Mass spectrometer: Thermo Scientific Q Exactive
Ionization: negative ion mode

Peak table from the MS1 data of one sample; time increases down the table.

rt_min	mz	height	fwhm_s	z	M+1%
14.45	509.988	4.5e5	13	-	-
14.45	797.959	4.3e5	18	-	-
14.45	790.948	3.9e5	14	-	-
14.45	551.451	3.9e5	10	2	79
14.45	850.482	3.8e5	30	-	-
14.45	779.958	3.7e5	12	-	-
14.45	836.945	3.7e5	10	-	-
14.45	141.049	3.1e5	8	-	-
14.45	640.937	3.1e5	7	-	-
14.45	899.010	2.7e5	13	-	-
14.45	857.968	2.7e5	12	-	-
14.45	179.050	1.9e5	8	-	-
14.45	340.916	1.2e5	7	-	-
14.47	209.004	8.9e5	65	-	-
14.47	732.014	7.3e5	25	-	-
14.47	469.346	6.4e5	12	-	-
14.47	227.086	5.4e5	17	-	-
14.47	673.951	4.7e5	12	-	-
14.47	144.024	4.3e5	20	-	-
14.47	697.955	2.6e5	12	-	-
14.47	540.458	1.5e5	8	-	-
14.47	76.039	1.3e5	8	-	-
14.50	580.958	8.5e5	14	-	-
14.50	662.961	4.2e5	14	-	-
14.50	850.982	1.2e5	12	-	-
14.52	444.984	7.7e5	51	-	-
14.52	539.957	7.4e5	13	-	-
14.52	746.986	4.6e5	5	-	-
14.52	686.476	4.0e5	21	-	-
14.52	775.965	3.5e5	7	-	-
14.52	763.986	3.3e5	13	-	-
14.52	804.987	3.1e5	12	-	-
14.52	891.482	3.1e5	12	-	-
14.52	653.002	3.0e5	12	-	-
14.52	221.030	2.8e5	16	-	-
14.52	424.981	2.8e5	26	-	-
14.52	820.961	2.6e5	16	-	-
14.52	932.482	2.3e5	16	-	-
14.52	283.108	1.4e5	20	-	-
14.52	126.904	1.3e5	14	-	-
14.52	681.982	1.2e5	9	-	-
14.52	694.505	1.1e5	11	-	-
14.54	767.978	8.7e5	15	2	48
14.54	796.999	7.2e5	15	-	-
14.54	411.990	5.7e5	13	-	-
14.54	526.987	5.5e5	31	-	-
14.54	838.501	5.3e5	8	-	-
14.54	735.005	4.4e5	12	-	-
14.54	645.474	4.2e5	11	-	-
14.54	755.955	4.1e5	8	-	-
14.54	674.495	3.8e5	16	-	-
14.54	828.987	3.6e5	11	-	-
14.54	400.071	3.6e5	16	-	-
14.54	530.970	3.2e5	16	-	-
14.54	861.961	3.2e5	21	-	-
14.54	488.983	3.0e5	12	-	-
14.54	633.954	2.8e5	16	-	-
14.54	123.048	2.4e5	29	-	-
14.54	426.960	1.7e5	12	-	-
14.56	895.016	9.3e5	44	1	35
14.56	591.991	8.7e5	37	-	-
14.56	226.027	1.6e5	18	-	-
14.56	224.165	1.4e5	25	-	-
14.58	709.978	3.3e5	8	-	-
14.58	200.972	1.4e5	11	-	-
14.58	92.975	1.2e5	14	-	-
14.60	468.713	7.0e5	11	-	-
14.60	741.003	4.2e5	30	-	-
14.60	705.983	4.1e5	7	-	-
14.60	444.041	4.0e5	5	-	-
14.60	764.527	4.0e5	15	-	-
14.60	845.985	3.8e5	16	-	-
14.60	550.629	3.7e5	12	-	-
14.60	608.989	3.3e5	12	-	-
14.60	860.992	1.4e5	11	-	-
14.63	510.024	7.6e5	52	-	-
14.63	122.985	6.6e5	11	-	-
14.63	570.091	5.8e5	8	-	-
14.63	920.085	5.6e5	9	-	-
14.63	805.528	1.8e5	21	-	-
14.63	652.010	1.7e5	12	-	-
14.63	204.987	1.6e5	8	-	-
14.63	534.492	1.4e5	8	-	-
14.65	838.082	8.9e5	11	1	35
14.65	468.696	7.8e5	7	-	-
14.65	817.007	5.3e5	20	2	65
14.65	120.016	4.0e5	17	-	-
14.65	286.991	3.8e5	9	-	-
14.65	592.492	2.7e5	28	-	-
14.65	632.521	2.1e5	18	-	-
14.65	604.474	1.7e5	12	-	-
14.65	197.048	1.5e5	8	-	-
14.67	733.012	4.4e5	17	-	-
14.67	155.032	2.3e5	15	-	-
14.67	680.956	1.4e5	17	-	-
14.69	511.073	6.0e5	12	-	-
14.69	727.478	4.7e5	11	-	-
14.69	181.034	1.9e5	16	-	-
14.69	488.088	1.7e5	12	-	-
14.69	526.044	1.5e5	8	-	-
14.71	533.991	7.4e5	36	-	-
14.71	551.442	6.1e5	16	-	-
14.71	635.013	6.1e5	29	-	-
14.71	756.499	4.3e5	12	-	-
14.71	633.494	3.4e5	21	-	-
14.71	722.982	3.3e5	25	-	-
14.71	776.508	3.1e5	8	-	-
14.71	961.503	2.9e5	38	-	-
14.71	292.011	1.2e5	12	-	-
14.74	493.993	6.2e5	25	-	-
14.74	805.027	4.9e5	21	-	-
14.74	157.123	4.4e5	38	-	-
14.74	764.026	3.8e5	35	-	-
14.74	735.505	1.5e5	12	-	-
14.74	940.515	1.3e5	13	-	-
14.76	914.985	2.8e5	13	-	-
14.76	307.997	2.7e5	25	-	-
14.78	776.007	5.4e5	8	-	-
14.78	651.009	4.3e5	34	-	-
14.78	844.962	3.7e5	25	-	-
14.78	899.010	3.2e5	11	-	-
14.78	750.979	3.2e5	13	-	-
14.78	969.031	3.0e5	20	-	-
14.78	201.025	1.4e5	9	-	-
14.80	82.003	6.6e5	12	-	-
14.80	887.029	6.3e5	16	-	-
14.80	846.530	3.5e5	7	-	-
14.80	723.024	3.3e5	23	-	-
14.80	714.426	2.9e5	16	-	-
14.83	141.965	6.4e5	12	-	-
14.83	616.496	5.1e5	19	-	-
14.83	905.011	3.5e5	8	-	-
14.83	779.962	1.7e5	16	-	-
14.85	550.611	6.1e5	16	-	-
14.85	633.532	4.2e5	16	-	-
14.85	374.004	3.2e5	5	-	-
14.85	74.024	2.6e5	18	-	-
14.85	85.595	1.2e5	30	-	-
14.87	428.021	9.5e5	72	-	-
14.87	932.526	9.2e5	30	-	-
14.87	849.980	4.7e5	39	-	-
14.87	809.481	4.4e5	7	-	-
14.87	89.024	3.3e5	11	-	-
14.87	673.026	2.9e5	11	-	-
14.87	196.994	1.6e5	19	-	-
14.89	780.501	7.4e5	12	-	-
14.89	698.499	6.3e5	25	-	-
14.89	867.016	4.9e5	9	-	-
14.89	694.003	4.4e5	12	-	-
14.91	632.525	4.6e5	13	-	-
14.91	791.980	3.5e5	20	-	-
14.91	616.997	3.4e5	8	-	-
14.91	255.232	3.2e5	20	-	-
14.91	126.904	2.8e5	18	-	-
14.91	121.014	2.2e5	12	-	-
14.91	201.020	1.8e5	22	-	-
14.91	223.916	1.4e5	17	-	-
14.94	846.028	5.8e5	24	-	-
14.94	879.501	4.3e5	12	-	-
14.94	138.020	3.0e5	12	-	-
14.94	472.003	2.9e5	7	-	-
14.94	873.983	2.5e5	10	-	-
14.96	892.025	5.9e5	10	-	-
14.96	292.003	3.6e5	7	-	-
14.96	504.995	1.8e5	11	-	-
14.96	882.050	1.7e5	17	-	-
14.96	757.000	1.4e5	11	-	-
14.98	657.496	7.7e5	6	-	-
14.98	687.019	4.9e5	13	-	-
14.98	727.479	3.1e5	5	-	-
14.98	633.493	1.8e5	6	-	-
14.98	839.546	1.5e5	7	-	-
15.00	837.998	9.2e5	24	-	-
15.00	851.025	6.8e5	5	-	-
15.00	715.496	5.2e5	9	-	-
15.00	926.964	4.3e5	10	-	-
15.00	209.999	3.9e5	12	-	-
15.00	471.007	2.7e5	12	-	-
15.00	446.979	2.2e5	23	-	-
15.00	576.997	1.9e5	43	-	-
15.00	879.962	1.7e5	6	-	-
15.00	97.026	1.7e5	37	-	-
15.02	551.453	6.6e5	18	-	-
15.02	715.655	2.5e5	9	-	-
15.02	528.984	2.0e5	9	-	-
15.02	305.855	3.1e5	22	-	-
15.02	621.007	3.0e5	21	-	-
15.02	180.041	1.8e5	5	-	-
15.02	987.009	1.6e5	7	-	-
15.03	143.023	8.2e5	68	-	-
15.03	739.500	6.7e5	21	-	-
15.03	389.290	5.2e5	3	-	-
15.03	429.023	1.7e5	3	-	-
15.03	785.014	7.3e5	2	2	49
15.03	619.018	6.0e5	19	-	-
15.03	944.506	4.8e5	2	-	-
15.03	390.000	4.7e5	14	-	-
15.03	709.979	3.0e5	2	-	-
15.03	293.176	1.6e5	5	-	-
15.04	744.513	4.1e5	2	-	-
15.04	570.986	1.4e5	5	-	-
15.04	92.975	1.4e5	8	-	-
15.04	242.079	1.5e5	2	-	-
15.05	808.980	6.6e5	2	-	-
15.05	718.045	5.5e5	15	-	-
15.05	575.494	5.4e5	2	-	-
15.05	529.969	4.3e5	2	-	-
15.05	769.523	2.9e5	2	-	-
15.05	673.027	1.9e5	3	-	-
15.05	265.016	1.2e5	2	-	-
15.05	908.016	4.9e5	2	2	60
15.05	662.509	3.0e5	7	-	-
15.05	120.020	2.8e5	2	-	-
15.05	592.493	2.7e5	5	-	-
15.06	550.619	8.4e5	6	-	-
15.06	124.001	6.6e5	24	-	-
15.06	728.020	6.2e5	16	-	-
15.06	632.525	4.8e5	7	-	-
15.06	920.501	4.1e5	10	-	-
15.06	851.526	3.2e5	2	-	-
15.06	757.542	1.8e5	14	-	-
15.06	839.545	1.6e5	2	-	-
15.06	307.996	1.5e5	3	-	-
15.06	754.973	1.5e5	4	-	-
15.06	781.002	3.3e5	3	-	-
15.06	817.007	3.3e5	2	-	-
15.06	839.003	3.1e5	3	-	-
15.06	776.007	2.7e5	6	-	-
15.06	221.030	1.8e5	2	-	-
15.07	82.003	6.5e5	7	-	-
15.07	890.981	4.2e5	6	-	-
15.07	155.032	3.4e5	3	-	-
15.07	87.045	1.3e5	3	-	-
15.07	739.500	6.3e5	4	-	-
15.07	931.981	3.3e5	3	-	-
15.07	645.474	1.7e5	4	-	-
15.07	171.138	1.7e5	3	-	-
15.08	387.783	2.7e5	35	-	-
15.08	973.527	9.3e5	3	-	-
15.08	604.516	4.8e5	2	-	-
15.08	563.011	4.3e5	3	-	-
15.08	785.514	3.1e5	2	-	-
15.09	592.027	3.2e5	2	-	-
15.09	388.272	2.3e5	16	-	-
15.09	727.478	1.6e5	2	-	-
15.09	472.003	1.4e5	2	-	-
15.09	744.012	7.5e5	3	-	-
15.09	82.003	5.6e5	2	-	-
15.09	116.928	3.6e5	3	-	-
15.09	826.515	3.0e5	2	-	-
15.10	537.015	7.5e5	50	-	-
15.10	856.977	1.6e5	4	-	-
15.11	862.002	9.6e5	34	-	-
15.11	741.003	5.4e5	5	-	-
15.11	715.645	3.7e5	9	-	-
15.11	949.018	3.7e5	6	-	-
15.11	293.176	1.9e5	9	-	-
15.11	735.005	1.7e5	5	-	-
15.11	714.441	1.5e5	12	-	-
15.11	577.548	1.5e5	35	-	-
15.11	470.356	1.5e5	4	-	-
15.11	963.050	6.0e5	11	-	-
15.11	880.547	3.9e5	3	-	-
15.11	744.514	3.7e5	4	-	-
15.11	141.967	2.6e5	8	-	-
15.12	832.980	3.1e5	5	-	-
15.12	101.060	3.1e5	5	-	-
15.12	201.020	1.6e5	4	-	-
15.12	616.997	1.3e5	2	-	-
15.13	662.008	6.2e5	9	-	-
15.13	933.027	5.8e5	6	-	-
15.13	97.026	3.8e5	1	-	-
15.13	120.020	1.5e5	3	-	-
15.13	82.003	6.1e5	2	-	-
15.13	783.024	3.1e5	5	-	-
15.13	307.997	1.8e5	2	-	-
15.13	305.859	1.3e5	5	-	-
15.14	851.024	7.3e5	5	-	-
15.14	921.547	4.4e5	5	-	-
15.14	873.982	1.7e5	4	-	-
15.14	308.030	7.3e5	49	-	-
15.14	892.026	6.7e5	9	-	-
15.14	550.631	3.9e5	6	-	-
15.14	709.978	3.8e5	6	-	-
15.14	693.976	1.7e5	3	-	-
15.14	85.595	1.2e5	8	-	-
15.15	698.498	7.5e5	2	-	-
15.15	769.021	7.2e5	4	-	-
15.15	142.074	7.1e5	15	-	-
15.15	633.539	6.9e5	13	-	-
15.15	821.502	4.8e5	2	-	-
15.15	862.503	4.6e5	2	-	-
15.15	621.007	3.7e5	5	-	-
15.15	800.048	3.4e5	5	-	-
15.15	155.032	3.2e5	3	-	-
15.15	931.981	2.5e5	11	-	-
15.15	686.479	2.3e5	2	-	-
15.15	221.030	1.6e5	3	-	-
15.15	879.003	6.7e5	4	-	-
15.15	144.024	4.2e5	3	-	-
15.15	592.492	3.5e5	2	-	-
15.15	417.322	3.1e5	3	-	-
15.16	863.004	1.9e5	6	-	-
15.16	826.014	7.9e5	9	-	-
15.16	468.715	5.8e5	8	-	-
15.16	903.505	5.2e5	1	-	-
15.16	364.977	3.5e5	3	-	-
15.16	675.039	3.1e5	2	-	-
15.16	887.029	1.6e5	2	-	-
15.16	504.995	1.5e5	5	-	-
15.17	196.994	1.9e5	3	-	-
15.17	307.996	1.1e5	3	-	-
15.17	867.015	6.4e5	7	-	-
15.17	797.501	6.3e5	7	-	-
15.17	646.017	4.7e5	3	-	-
15.17	657.496	4.2e5	2	-	-
15.17	374.004	3.2e5	2	-	-
15.17	990.019	2.6e5	2	-	-
15.17	632.540	2.4e5	3	-	-
15.17	809.484	2.3e5	6	-	-
15.17	470.356	1.8e5	5	-	-
15.17	261.978	1.7e5	3	-	-
15.18	551.444	8.9e5	12	-	-
15.18	674.538	7.1e5	6	-	-
15.18	82.003	6.2e5	4	-	-
15.18	533.991	5.8e5	5	-	-
15.18	636.042	5.8e5	12	-	-
15.18	750.978	3.5e5	2	-	-
15.18	961.502	3.2e5	9	-	-
15.18	487.001	1.5e5	3	-	-
15.18	949.018	3.8e5	2	-	-
15.18	826.514	3.2e5	7	-	-
15.18	696.988	3.1e5	3	-	-
15.18	769.524	2.0e5	4	-	-
15.18	987.011	1.6e5	8	-	-
15.19	616.496	6.8e5	3	-	-
15.19	908.016	4.4e5	5	-	-
15.19	180.037	1.9e5	4	-	-
15.19	851.526	1.8e5	5	-	-
15.19	844.963	1.3e5	2	-	-
15.19	603.972	5.6e5	3	-	-
15.19	944.508	4.4e5	2	-	-
15.19	905.010	3.9e5	2	-	-
15.20	780.501	5.0e5	4	-	-
15.20	701.022	4.6e5	3	-	-
15.20	823.006	3.9e5	4	-	-
15.20	867.517	4.4e5	2	-	-
15.20	798.545	3.5e5	2	-	-
15.21	757.042	7.5e5	5	-	-
15.21	944.004	7.3e5	3	1	23
15.21	785.515	4.5e5	5	-	-
15.21	509.988	3.8e5	4	-	-
15.21	962.549	3.4e5	5	-	-
15.21	282.975	1.6e5	3	-	-
15.21	472.036	8.5e5	24	-	-
15.21	390.033	8.3e5	55	-	-
15.21	728.020	7.1e5	4	-	-
15.21	974.027	5.7e5	3	-	-
15.21	919.999	5.7e5	8	-	-
15.21	715.498	4.3e5	2	-	-
15.21	89.024	3.3e5	4	-	-
15.21	714.416	3.3e5	5	-	-
15.21	577.547	1.4e5	7	-	-
15.22	550.609	6.6e5	10	-	-
15.22	703.512	1.7e5	2	-	-
15.22	85.595	1.3e5	3	-	-
15.22	82.003	6.9e5	4	-	-
15.22	305.200	4.7e5	1	-	-
15.23	879.501	4.4e5	5	-	-
15.23	969.032	3.0e5	5	-	-
15.23	703.010	6.3e5	5	-	-
15.23	862.504	3.9e5	5	-	-
15.23	592.493	1.5e5	3	-	-
15.23	224.129	1.3e5	4	-	-
15.24	554.039	7.3e5	27	-	-
15.24	955.986	1.4e5	5	-	-
15.24	756.503	3.2e5	2	-	-
15.24	814.016	1.9e5	4	-	-
15.24	727.480	1.6e5	5	-	-
15.25	389.290	6.0e5	26	-	-
15.25	908.518	2.9e5	11	-	-
15.25	632.537	2.4e5	2	-	-
15.25	532.981	1.5e5	2	-	-
15.25	797.962	1.3e5	2	-	-
15.25	718.045	4.7e5	2	-	-
15.25	897.498	4.4e5	65	-	-
15.25	293.175	4.2e5	2	-	-
15.25	846.029	4.0e5	3	-	-
15.25	867.518	1.7e5	2	-	-
15.26	486.005	5.4e5	7	-	-
15.26	650.011	5.0e5	4	-	-
15.26	691.185	2.7e5	24	-	-
15.27	608.989	2.7e5	2	-	-
15.27	504.995	1.5e5	5	-	-
15.27	928.030	3.4e5	2	-	-
15.27	764.026	2.8e5	4	-	-
15.27	977.018	2.7e5	4	-	-
15.27	817.007	1.4e5	5	-	-
15.27	746.983	1.4e5	2	-	-
15.27	705.982	1.2e5	3	-	-
